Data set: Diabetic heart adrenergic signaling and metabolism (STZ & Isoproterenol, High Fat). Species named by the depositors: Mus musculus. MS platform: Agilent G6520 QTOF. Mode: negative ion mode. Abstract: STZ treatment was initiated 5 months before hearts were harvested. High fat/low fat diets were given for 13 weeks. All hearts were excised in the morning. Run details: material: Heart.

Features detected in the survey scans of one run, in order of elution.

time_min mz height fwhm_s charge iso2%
21.13 352.858 1.3e3 24 1 -
21.13 416.269 7.7e2 21 - -
21.13 299.820 7.2e2 24 - -
21.15 259.923 1.4e3 44 - -
21.15 432.267 8.5e2 35 - -
21.15 275.110 8.2e2 8 - -
21.15 339.034 7.7e2 27 - -
21.15 313.909 7.3e2 22 - -
21.15 358.886 7.1e2 11 - -
21.16 294.889 1.3e3 12 - -
21.16 450.304 7.9e2 7 - -
21.16 475.299 7.4e2 8 - -
21.16 418.237 7.3e2 4 - -
21.16 515.285 7.3e2 30 - -
21.18 338.897 1.3e3 61 - -
21.18 408.283 1.2e3 70 - -
21.20 440.873 1.1e3 78 - -
21.21 450.312 8.7e2 29 - -
21.21 380.902 7.1e2 24 - -
21.25 370.870 1.7e3 36 1 -
21.25 275.106 8.8e2 16 - -
21.25 691.977 8.3e2 61 - -
21.28 289.909 1.3e3 39 - -
21.28 501.265 8.4e2 17 - -
21.28 208.070 7.3e2 51 - -
21.31 233.054 1.5e3 11 - -
21.31 473.281 1.1e3 71 - -
21.33 116.954 1.5e3 8 - -
21.33 247.044 1.4e3 63 - -
21.33 330.920 1.1e3 22 1 -
21.33 195.033 7.0e2 20 - -
21.38 488.284 1.2e3 65 - -
21.38 290.907 1.1e3 50 - -
21.38 313.906 8.3e2 5 - -
21.38 380.907 7.7e2 18 - -
21.40 338.900 1.2e3 9 - -
21.40 390.251 9.6e2 12 - -
21.41 352.858 1.2e3 10 - -
21.41 216.915 1.1e3 7 - -
21.41 235.924 8.6e2 21 - -
21.43 330.917 9.5e2 9 - -
21.43 603.962 7.5e2 52 - -
21.45 116.960 1.6e3 10 - -
21.45 311.908 1.6e3 25 - -
21.45 260.919 1.1e3 42 - -
21.46 174.061 8.8e2 26 - -
21.46 581.360 7.2e2 8 - -
21.53 278.991 1.3e3 17 - -
21.55 362.049 1.1e3 8 - -
21.55 412.823 6.9e2 15 - -
21.56 456.969 1.5e3 6 - -
21.56 233.046 1.1e3 4 - -
21.56 575.001 8.2e2 9 - -
21.56 141.017 7.0e2 14 - -
21.56 132.932 7.0e2 25 - -
21.58 474.844 1.3e3 31 - -
21.58 247.045 1.2e3 20 - -
21.58 334.953 1.0e3 15 - -
21.58 516.935 9.5e2 11 - -
21.58 534.810 8.5e2 21 1 41
21.58 419.276 8.0e2 12 - -
21.58 136.894 7.1e2 17 - -
21.58 377.993 7.0e2 12 - -
21.58 176.976 6.9e2 8 - -
21.60 116.956 1.6e3 18 - -
21.60 350.863 1.6e3 14 - -
21.60 394.955 1.4e3 11 - -
21.60 430.973 1.0e3 8 - -
21.60 370.866 7.8e2 6 - -
21.60 671.113 7.0e2 7 - -
21.61 96.971 1.4e3 16 - -
21.61 438.956 1.4e3 10 - -
21.61 400.974 1.1e3 12 - -
21.61 588.994 1.0e3 12 - -
21.61 514.947 1.0e3 11 - -
21.61 352.995 8.8e2 15 - -
21.63 595.006 1.6e3 13 - -
21.63 138.981 7.8e2 16 - -
21.63 574.027 7.0e2 9 - -
21.63 432.261 6.9e2 22 - -
21.65 354.960 1.7e3 18 - -
21.66 352.861 1.4e3 33 - -
21.66 397.867 9.9e2 54 - -
21.68 195.049 1.6e3 16 - -
21.68 463.271 1.3e3 75 1 -
21.70 503.275 1.0e3 8 - -
21.71 176.901 1.5e3 16 - -
21.71 289.914 9.1e2 14 - -
21.73 366.890 1.4e3 13 - -
21.73 314.905 1.1e3 34 - -
21.73 423.273 9.1e2 25 - -
21.73 501.266 6.9e2 38 - -
21.75 370.871 1.2e3 10 - -
21.75 352.858 9.3e2 12 - -
21.76 198.998 1.3e3 21 - -
21.76 473.272 7.4e2 8 - -
21.78 138.938 8.3e2 11 - -
21.78 266.991 8.2e2 4 - -
21.79 333.024 9.9e2 9 - -
21.79 440.875 9.5e2 40 1 -
